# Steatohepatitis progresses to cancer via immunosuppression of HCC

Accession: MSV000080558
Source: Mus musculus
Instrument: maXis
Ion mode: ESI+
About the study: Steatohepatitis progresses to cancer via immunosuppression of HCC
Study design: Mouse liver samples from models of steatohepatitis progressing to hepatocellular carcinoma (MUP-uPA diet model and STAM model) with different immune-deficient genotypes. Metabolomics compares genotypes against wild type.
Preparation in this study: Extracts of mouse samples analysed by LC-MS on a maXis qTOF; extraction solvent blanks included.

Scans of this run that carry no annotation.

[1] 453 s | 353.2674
93.0678 (0.094)
100.0848 (0.152)
107.0872 (0.115)
109.0985 (0.094)
112.0439 (0.100)
123.0422 (0.535)
135.1172 (0.158)
159.1138 (0.088)
161.1261 (0.088)
167.1022 (0.112)
205.0540 (0.109)
261.2224 (0.258)
279.2250 (0.188)
281.2394 (0.091)
305.1677 (0.167)
305.2545 (0.280)
322.0262 (0.109)
333.2373 (0.915)
334.2421 (0.140)
336.3285 (0.268)
351.2566 (0.310)
353.2639 (1.000)

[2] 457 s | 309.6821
107.0824 (0.156)
109.1052 (0.113)
134.0122 (0.080)
141.0230 (0.103)
149.1337 (0.093)
171.0422 (0.078)
189.1656 (0.076)
230.1419 (0.105)
248.1408 (0.334)
249.1508 (0.098)
260.1569 (0.087)
263.2208 (0.093)
266.1513 (0.191)
287.1670 (0.205)
293.1173 (0.093)
296.1761 (0.466)
298.1747 (1.000)
298.6761 (0.550)
299.1772 (0.189)
299.6861 (0.093)
307.1228 (0.078)
307.6810 (0.123)

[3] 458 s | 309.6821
83.0838 (0.140)
95.0859 (0.088)
97.0997 (0.076)
131.0878 (0.078)
149.1294 (0.127)
167.0888 (0.095)
175.1414 (0.078)
217.1476 (0.086)
234.1437 (0.117)
239.1385 (0.175)
248.1413 (0.240)
249.1438 (0.085)
257.1460 (0.300)
258.1554 (0.092)
266.1477 (0.140)
287.1683 (0.203)
289.1646 (0.118)
296.1730 (0.259)
298.1730 (1.000)
298.6732 (0.628)
299.1785 (0.290)
307.6796 (0.086)

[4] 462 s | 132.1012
74.9399 (0.055)
86.0981 (0.629)
108.8969 (0.052)
109.0282 (0.079)
112.0158 (0.046)
113.9604 (0.076)
132.0988 (1.000)

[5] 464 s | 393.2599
81.0305 (0.076)
137.0579 (0.260)
140.1233 (0.076)
145.1030 (0.089)
151.9701 (0.092)
185.1340 (0.105)
186.0761 (0.087)
194.1200 (0.079)
219.1139 (0.115)
239.0969 (0.118)
264.9966 (0.094)
278.0555 (0.081)
334.1774 (0.076)
337.2093 (0.173)
346.3261 (0.076)
353.1740 (0.281)
355.1678 (0.126)
355.2156 (0.165)
377.2984 (0.076)
380.2639 (0.079)
384.2469 (0.084)
393.2634 (1.000)

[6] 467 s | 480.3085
86.0964 (0.097)
104.1072 (0.964)
105.1090 (0.102)
109.0988 (0.044)
124.9982 (0.164)
166.0604 (0.049)
168.9660 (0.041)
176.9870 (0.046)
181.0264 (0.077)
184.0721 (1.000)
189.1217 (0.038)
308.2940 (0.094)
308.9476 (0.042)
313.2714 (0.061)
339.2899 (0.506)
340.2793 (0.048)
340.2969 (0.048)
419.2569 (0.063)
462.2954 (0.107)
477.3147 (0.075)
478.2619 (0.048)
480.3111 (0.696)

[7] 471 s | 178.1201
119.0301 (0.121)
129.0652 (0.090)
135.9256 (0.238)
140.9967 (0.059)
149.0112 (0.093)
153.8844 (0.072)
155.9745 (0.052)
160.9597 (0.041)
167.0215 (0.093)
169.9871 (0.065)
178.1216 (1.000)

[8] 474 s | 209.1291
84.9600 (0.072)
97.1047 (0.069)
117.0362 (0.080)
122.0503 (0.088)
123.0395 (0.107)
138.0639 (0.099)
140.0632 (0.196)
141.0716 (0.088)
149.0602 (0.118)
149.0912 (0.096)
150.0628 (0.160)
158.0825 (0.066)
170.1063 (0.088)
178.1124 (0.273)
187.1147 (1.000)
191.1668 (0.069)
193.9880 (0.072)
194.1050 (0.088)
196.1192 (0.231)
199.0589 (0.130)
200.1148 (0.240)
203.0676 (0.110)

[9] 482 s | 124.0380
113.9610 (0.024)
124.0389 (1.000)

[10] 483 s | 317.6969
97.0990 (0.214)
105.0695 (0.176)
172.0954 (0.270)
234.1412 (0.201)
237.1409 (0.182)
239.0475 (0.270)
241.1499 (0.377)
246.0808 (0.176)
247.1493 (0.679)
254.1152 (0.189)
259.1694 (0.182)
264.1519 (0.189)
265.1619 (0.189)
273.8031 (0.233)
277.1494 (0.182)
285.1677 (0.195)
303.6840 (0.264)
304.1844 (0.283)
306.1933 (1.000)
306.6881 (0.283)
311.0243 (0.182)
315.1838 (0.396)

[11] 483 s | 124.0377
80.0505 (0.089)
106.9419 (0.052)
114.9644 (0.046)
115.9639 (0.042)
124.0370 (1.000)

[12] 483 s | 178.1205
105.0702 (0.103)
119.0461 (0.260)
135.9295 (0.087)
149.0077 (0.058)
153.9391 (0.096)
167.0210 (0.067)
178.1197 (1.000)

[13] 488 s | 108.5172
82.0673 (0.154)
86.0055 (0.273)
87.0026 (0.837)
95.0145 (0.256)
96.0093 (1.000)
96.1023 (0.145)
98.0093 (0.111)
106.0293 (0.291)

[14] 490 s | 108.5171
86.0066 (0.670)
86.9568 (0.359)
87.0045 (1.000)
96.0099 (0.602)

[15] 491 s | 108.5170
87.0061 (0.752)
96.0100 (1.000)
97.0078 (0.216)
98.0150 (0.256)
105.0292 (0.464)

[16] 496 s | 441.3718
95.0843 (0.413)
109.1010 (0.194)
133.1007 (0.476)
147.1143 (0.189)
149.1280 (0.233)
161.1321 (0.189)
175.1449 (0.180)
177.1641 (0.175)
189.1557 (0.228)
203.1778 (0.277)
221.1872 (0.189)
229.1886 (0.262)
273.2224 (0.330)
379.3550 (0.180)
399.3022 (0.204)
423.2439 (0.204)
423.3615 (0.553)
425.3756 (0.233)
438.2906 (0.204)
439.3209 (0.505)
439.3600 (0.272)
441.3759 (1.000)

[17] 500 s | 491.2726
93.0736 (0.022)
123.1142 (0.029)
157.0142 (0.023)
175.1103 (0.020)
176.9921 (0.097)
194.9994 (0.135)
195.1165 (0.020)
223.1477 (0.020)
228.9362 (0.022)
235.0279 (0.020)
251.0291 (0.109)
254.9799 (0.025)
339.2859 (0.051)
356.2371 (0.023)
399.2346 (0.059)
445.2879 (0.022)
470.3339 (0.027)
472.3794 (0.023)
473.3071 (0.022)
488.2790 (0.025)
488.3844 (0.021)
491.2750 (1.000)

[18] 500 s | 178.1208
98.9759 (0.086)
118.0839 (0.102)
119.0469 (0.161)
120.0530 (0.082)
131.0014 (0.051)
155.9311 (0.071)
171.0798 (0.102)
178.1200 (1.000)

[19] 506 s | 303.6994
88.0375 (0.097)
97.0630 (0.080)
125.0283 (0.135)
136.9308 (0.302)
149.1378 (0.097)
161.0480 (0.145)
173.1299 (0.080)
175.1034 (0.090)
184.0718 (0.075)
233.1562 (0.195)
251.1658 (0.094)
260.1696 (0.082)
283.1837 (0.075)
290.1947 (0.078)
291.1691 (0.264)
292.1527 (0.101)
292.1943 (1.000)
292.6903 (0.577)
293.1843 (0.125)
294.1853 (0.094)
299.6734 (0.152)
301.1935 (0.109)

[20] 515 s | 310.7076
97.9915 (0.113)
121.1020 (0.046)
123.1170 (0.057)
163.1462 (0.054)
201.1638 (0.053)
222.1537 (0.048)
231.1591 (0.197)
240.1612 (0.480)
249.1699 (0.212)
250.1731 (0.071)
258.1753 (0.086)
266.1552 (0.044)
287.6905 (0.055)
292.2584 (0.164)
296.6984 (0.061)
297.1956 (0.096)
299.1996 (1.000)
299.7024 (0.564)
300.1994 (0.071)
308.2026 (0.162)
308.7062 (0.143)
309.2053 (0.052)

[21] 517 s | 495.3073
81.0706 (0.063)
83.0861 (0.038)
95.0855 (0.031)
98.9835 (0.199)
109.0993 (0.056)
123.1175 (0.048)
155.0094 (1.000)
173.0185 (0.416)
229.0461 (0.617)
247.0560 (0.109)
305.2859 (0.031)
323.2939 (0.042)
421.2698 (0.079)
495.3088 (0.625)

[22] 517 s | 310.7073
93.0706 (0.148)
109.0981 (0.148)
121.1020 (0.236)
131.0052 (0.227)
161.1364 (0.148)
188.1457 (0.153)
228.9763 (0.199)
231.1558 (0.440)
240.1624 (0.699)
247.1454 (0.171)
249.1583 (0.222)
258.1771 (0.157)
277.1299 (0.278)
278.1284 (0.269)
296.6961 (0.162)
297.1914 (0.171)
299.1987 (1.000)
299.7023 (0.412)
308.2025 (0.171)
308.8893 (0.199)
309.1325 (0.356)
309.2036 (0.329)

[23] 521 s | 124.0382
81.0434 (0.041)
84.9638 (0.052)
99.9476 (0.038)
102.9488 (0.041)
107.0590 (0.035)
113.9595 (0.035)
124.0365 (1.000)

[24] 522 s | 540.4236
123.1162 (0.067)
125.0032 (0.033)
283.1964 (0.034)
283.2602 (0.081)
335.1803 (0.040)
340.3198 (0.419)
341.3265 (0.142)
365.2993 (0.045)
407.2109 (0.038)
427.3217 (0.036)
478.2312 (0.042)
479.3239 (0.031)
489.9920 (0.030)
510.8266 (0.033)
537.2515 (0.178)
537.3270 (0.042)
537.4224 (0.051)
538.2535 (0.122)
538.3183 (0.038)
538.4252 (0.045)
538.4789 (0.030)
540.4277 (1.000)

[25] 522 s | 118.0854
76.9343 (0.030)
118.0851 (1.000)

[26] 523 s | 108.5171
77.9992 (0.604)
87.0013 (0.512)
95.0134 (1.000)
96.0091 (0.651)
98.0141 (0.768)
105.0103 (0.604)

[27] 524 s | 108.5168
79.0517 (0.219)
86.0092 (0.361)
87.0043 (1.000)
96.0061 (0.513)
98.0116 (0.235)

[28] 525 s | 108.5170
78.0000 (0.282)
87.0040 (1.000)
95.9181 (0.275)
96.0071 (0.528)
98.0142 (0.317)
105.0110 (0.260)
106.0116 (0.253)

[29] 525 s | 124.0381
80.0542 (0.032)
107.0612 (0.044)
113.9648 (0.041)
114.0298 (0.048)
115.9686 (0.065)
116.9732 (0.055)
124.0389 (1.000)

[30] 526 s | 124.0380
78.0350 (0.102)
96.0451 (0.051)
97.9898 (0.051)
102.9045 (0.053)
115.9633 (0.094)
116.9708 (0.088)
124.0382 (1.000)

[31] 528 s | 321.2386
98.9878 (0.060)
121.1015 (0.045)
141.9796 (0.055)
142.9860 (0.065)
167.1012 (0.045)
176.1194 (0.050)
186.9418 (0.053)
189.1573 (0.065)
192.9567 (0.045)
206.1310 (0.045)
224.1737 (0.081)
229.0758 (0.047)
232.1777 (0.224)
235.9133 (0.047)
250.1413 (0.055)
254.2085 (0.047)
300.1878 (0.048)
307.6957 (0.113)
308.1820 (0.108)
317.1884 (0.047)
319.2267 (0.050)
321.2403 (1.000)

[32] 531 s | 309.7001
97.9912 (0.198)
115.9998 (0.106)
120.9540 (0.068)
145.0970 (0.083)
173.1322 (0.125)
181.1052 (0.086)
201.1645 (0.092)
213.1656 (0.086)
215.1402 (0.071)
230.1494 (0.088)
239.1564 (0.577)
248.1559 (0.269)
251.1800 (0.072)
257.1646 (0.192)
286.6858 (0.209)
295.6909 (0.204)
296.1896 (0.072)
298.1916 (1.000)
298.6918 (0.525)
298.9110 (0.078)
307.1986 (0.254)
307.7014 (0.083)

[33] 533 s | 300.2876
85.1004 (0.058)
97.9902 (0.067)
99.1171 (0.041)
107.0870 (0.050)
109.1033 (0.044)
111.1147 (0.085)
133.0991 (0.043)
135.1161 (0.043)
245.2320 (0.044)
248.1654 (0.070)
253.1110 (0.055)
255.1629 (0.071)
257.1749 (0.048)
260.1652 (0.057)
264.1611 (0.063)
282.2766 (0.051)
283.2592 (0.100)
287.1825 (0.041)
290.1986 (0.050)
292.1859 (0.087)
298.1877 (0.043)
300.2916 (1.000)

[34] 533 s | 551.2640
314.1155 (0.017)
394.2105 (0.022)
407.2244 (0.037)
408.2401 (0.024)
419.1849 (0.017)
420.1850 (0.019)
421.1966 (0.020)
421.2288 (0.017)
423.2503 (0.017)
435.2154 (0.074)
435.2631 (0.025)
436.2316 (0.028)
451.2482 (0.031)
463.2217 (0.039)
464.2627 (0.023)
495.2856 (0.027)
508.2535 (0.030)
523.2751 (0.129)
523.8102 (0.017)
524.2767 (0.071)
536.2469 (0.024)
551.2637 (1.000)

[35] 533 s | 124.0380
75.9368 (0.061)
115.9569 (0.103)
124.0382 (1.000)

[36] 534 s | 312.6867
113.9625 (0.963)
131.0904 (0.234)
131.9708 (0.213)
133.1036 (0.330)
139.9874 (0.362)
144.0918 (0.271)
154.9887 (0.436)
159.1158 (0.420)
161.1306 (1.000)
176.1499 (0.617)
177.1603 (0.277)
181.0962 (0.218)
194.1655 (0.532)
235.1698 (0.452)
247.2493 (0.261)
250.1443 (0.261)
250.1987 (0.441)
251.1911 (0.223)
260.8666 (0.255)
291.1825 (0.378)
300.1762 (0.463)
302.1862 (0.404)

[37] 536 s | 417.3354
88.0845 (0.045)
117.0615 (0.045)
133.0977 (0.048)
137.0594 (1.000)
138.0623 (0.123)
163.0699 (0.048)
205.1960 (0.054)
224.0353 (0.040)
224.0762 (0.045)
245.1879 (0.039)
293.2827 (0.064)
294.2863 (0.059)
299.1914 (0.044)
363.0768 (0.039)
379.4553 (0.048)
399.3317 (0.125)
400.2840 (0.102)
400.8044 (0.051)
409.2894 (0.040)
415.2802 (0.049)
415.3286 (0.042)
417.3373 (0.654)

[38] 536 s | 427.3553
81.0704 (0.226)
101.0667 (0.155)
114.0676 (0.142)
134.1051 (0.142)
137.1382 (0.159)
149.1273 (0.319)
177.1632 (0.491)
183.1169 (0.203)
184.0770 (0.190)
189.1603 (0.252)
205.1592 (0.217)
233.1868 (0.199)
271.1622 (0.181)
273.2281 (0.164)
292.3040 (0.137)
310.1230 (0.150)
367.1553 (0.137)
409.3456 (0.398)
415.1425 (0.146)
425.2659 (0.783)
425.3409 (0.155)
427.3512 (1.000)

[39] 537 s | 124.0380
99.9499 (0.070)
106.0291 (0.055)
115.9435 (0.051)
115.9645 (0.045)
116.9744 (0.083)
124.0395 (1.000)

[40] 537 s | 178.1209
118.9650 (0.063)
119.0466 (0.084)
135.9293 (0.102)
149.0058 (0.060)
166.9174 (0.052)
169.0134 (0.110)
173.9403 (0.068)
178.1189 (1.000)

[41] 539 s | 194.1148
134.9590 (0.083)
135.0460 (0.235)
153.9803 (0.047)
167.0631 (0.106)
170.9814 (0.049)
172.9910 (0.093)
178.1034 (0.093)
186.8756 (0.054)
190.9861 (0.080)
194.1155 (1.000)

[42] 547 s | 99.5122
88.0032 (0.645)
89.0203 (0.151)
96.0081 (0.362)
97.0081 (1.000)
98.0027 (0.276)

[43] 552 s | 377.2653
79.0579 (0.012)
89.0602 (0.012)
104.0517 (0.014)
131.0032 (0.017)
149.0098 (0.023)
157.0180 (0.012)
165.0913 (0.014)
189.0953 (0.013)
195.1231 (0.024)
211.0392 (0.012)
232.9883 (0.014)
247.1859 (0.014)
319.1955 (0.015)
324.2284 (0.013)
337.2057 (0.040)
337.2649 (0.012)
338.2145 (0.032)
341.1851 (0.016)
374.7600 (0.061)
375.2560 (0.107)
375.3212 (0.020)
377.2659 (1.000)

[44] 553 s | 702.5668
124.9966 (0.105)
184.0720 (1.000)
195.1162 (0.098)
219.0906 (0.118)
226.0311 (0.070)
252.1385 (0.070)
311.2120 (0.072)
324.2252 (0.079)
336.3376 (0.068)
348.2871 (0.818)
349.2900 (0.282)
355.2620 (0.243)
377.2651 (0.519)
451.1539 (0.068)
575.4301 (0.072)
611.9230 (0.072)
699.4088 (0.109)
699.4496 (0.079)
699.5238 (0.090)
700.4895 (0.088)
700.5348 (0.094)
700.6237 (0.079)

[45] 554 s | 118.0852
96.5866 (0.078)
118.0851 (1.000)

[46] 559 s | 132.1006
86.0974 (0.802)
87.0990 (0.074)
98.0073 (0.090)
110.9742 (0.069)
111.0106 (0.090)
115.9621 (0.153)
132.0998 (1.000)

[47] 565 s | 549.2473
104.1056 (0.117)
125.0005 (0.054)
170.1535 (0.028)
184.0715 (0.655)
332.2000 (0.029)
369.3380 (0.065)
420.2307 (0.032)
421.2378 (0.069)
433.1770 (0.030)
433.2045 (0.050)
447.2196 (0.028)
448.2248 (0.047)
449.2289 (0.060)
461.2022 (0.071)
503.2463 (0.041)
521.2537 (0.106)
522.2516 (0.039)
534.3877 (0.039)
535.3945 (0.033)
546.3642 (0.054)
547.2952 (0.047)
549.2488 (1.000)

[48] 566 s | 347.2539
101.0576 (0.081)
113.0559 (0.060)
123.1130 (0.056)
137.1263 (0.097)
145.1017 (0.085)
152.1201 (0.075)
166.0605 (0.103)
193.0465 (0.122)
213.0758 (0.072)
223.0529 (0.097)
239.2301 (0.066)
241.8995 (0.085)
242.0288 (0.094)
253.0072 (0.088)
258.0130 (0.056)
258.9677 (0.078)
281.0879 (0.072)
299.1591 (0.100)
314.0242 (0.056)
327.7326 (0.129)
345.2135 (0.081)
347.2510 (1.000)

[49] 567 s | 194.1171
81.0684 (0.079)
135.0391 (0.108)
137.0507 (0.061)
146.0602 (0.090)
155.0647 (0.104)
168.9935 (0.083)
170.9917 (0.101)
176.0733 (0.068)
177.0886 (0.122)
194.1145 (1.000)

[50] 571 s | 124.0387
116.9761 (0.077)
124.0376 (1.000)

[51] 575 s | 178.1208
118.9189 (0.076)
148.0780 (0.071)
153.9307 (0.060)
164.0565 (0.120)
178.1215 (1.000)

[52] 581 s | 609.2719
137.0710 (0.055)
184.0715 (0.081)
198.9679 (0.054)
286.1835 (0.058)
367.1955 (0.085)
368.1884 (0.057)
397.2824 (0.069)
431.7383 (0.061)
444.7999 (0.057)
477.2162 (0.058)
495.2490 (0.060)
503.2399 (0.082)
504.2498 (0.097)
505.2590 (0.055)
536.2388 (0.061)
551.2592 (0.094)
565.2614 (0.067)
607.2491 (0.123)
607.3536 (0.066)
607.4203 (0.124)
607.4615 (0.112)
609.2684 (1.000)

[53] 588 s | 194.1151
109.1034 (0.076)
111.0153 (0.055)
131.0723 (0.094)
135.0445 (0.060)
136.0771 (0.084)
137.0471 (0.045)
160.0691 (0.042)
166.0966 (0.071)
167.0332 (0.037)
170.9536 (0.060)
194.1173 (1.000)

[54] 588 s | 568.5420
145.0583 (0.018)
170.1523 (0.275)
171.1582 (0.029)
173.0031 (0.012)
184.0820 (0.016)
211.1523 (0.012)
217.1924 (0.014)
260.0897 (0.012)
264.2707 (0.012)
311.0616 (0.013)
382.3661 (0.017)
456.4507 (0.028)
480.9036 (0.013)
538.0085 (0.018)
545.3293 (0.015)
550.3676 (0.014)
550.5228 (0.014)
565.2955 (0.027)
565.4108 (0.013)
566.3403 (0.013)
566.4528 (0.025)
568.5419 (1.000)

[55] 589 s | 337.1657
130.9980 (0.084)
140.9894 (0.061)
142.9974 (0.061)
167.0021 (0.066)
174.9888 (0.075)
184.9808 (0.067)
185.0092 (0.070)
187.0113 (0.058)
189.0037 (0.082)
193.0308 (0.093)
193.0524 (0.051)
199.0275 (0.080)
201.0015 (0.099)
203.0182 (0.048)
211.0066 (0.080)
213.0034 (0.062)
216.2521 (0.047)
225.0370 (0.070)
227.0570 (0.083)
292.2616 (0.254)
335.1675 (0.108)
337.1667 (1.000)

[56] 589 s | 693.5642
179.0385 (0.012)
183.9686 (0.011)
184.0726 (0.015)
189.0039 (0.014)
201.1677 (0.011)
225.0492 (0.010)
229.0479 (0.010)
305.3806 (0.011)
335.1473 (0.016)
336.2446 (0.011)
337.1632 (0.031)
349.2701 (0.022)
353.2666 (0.028)
365.2613 (0.023)
379.2751 (0.013)
411.2658 (0.017)
490.8094 (0.011)
634.0109 (0.011)
691.3740 (0.013)
691.4364 (0.032)
691.4807 (0.014)
693.5630 (1.000)

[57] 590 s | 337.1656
154.9851 (0.045)
157.0141 (0.048)
165.0173 (0.079)
166.9966 (0.102)
169.0189 (0.051)
174.9884 (0.143)
183.0286 (0.084)
184.9838 (0.043)
185.0094 (0.085)
185.0452 (0.044)
189.0060 (0.104)
191.0040 (0.064)
199.0029 (0.097)
203.0172 (0.063)
225.0432 (0.058)
227.0415 (0.051)
239.0523 (0.079)
241.0457 (0.048)
253.0791 (0.056)
292.2597 (0.083)
335.1649 (0.138)
337.1640 (1.000)

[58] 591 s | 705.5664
184.0718 (0.068)
349.2703 (1.000)
350.2750 (0.187)
351.2816 (0.036)
379.2810 (0.105)

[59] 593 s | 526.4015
133.1015 (0.032)
142.0250 (1.000)
143.0276 (0.046)
155.0106 (0.102)
229.0449 (0.081)
355.3163 (0.085)
383.3668 (0.085)
523.4556 (0.031)
524.3632 (0.057)
526.3954 (0.191)

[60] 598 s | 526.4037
135.1171 (0.071)
136.1190 (0.042)
142.0262 (1.000)
143.0254 (0.051)
149.1331 (0.075)
155.0080 (0.071)
161.1334 (0.051)
184.0700 (0.049)
257.9785 (0.042)
284.2791 (0.043)
349.3539 (0.049)
367.2764 (0.051)
383.3669 (0.103)
384.3660 (0.101)
385.2455 (0.054)
406.2624 (0.047)
469.2560 (0.064)
489.2501 (0.049)
491.2631 (0.057)
524.1852 (0.043)
524.3441 (0.065)
524.4434 (0.074)

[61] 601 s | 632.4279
137.0575 (0.030)
198.0509 (0.111)
216.0610 (1.000)
217.0640 (0.044)
632.4265 (0.070)

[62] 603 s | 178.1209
119.0555 (0.092)
122.9018 (0.051)
134.0349 (0.054)
135.9256 (0.154)
155.9743 (0.062)
178.1211 (1.000)

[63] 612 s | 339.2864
90.9645 (0.121)
114.0681 (0.094)
119.0834 (0.088)
154.9639 (0.077)
177.1633 (0.081)
184.8897 (0.067)
185.1897 (0.061)
186.0955 (0.081)
191.1304 (0.067)
209.0576 (0.067)
217.1948 (0.108)
229.2046 (0.077)
234.0360 (0.101)
259.2189 (0.084)
270.0529 (0.165)
283.0990 (0.077)
291.8908 (0.104)
297.2589 (0.071)
323.3336 (0.064)
337.2636 (0.108)
337.7398 (0.077)
339.2824 (1.000)
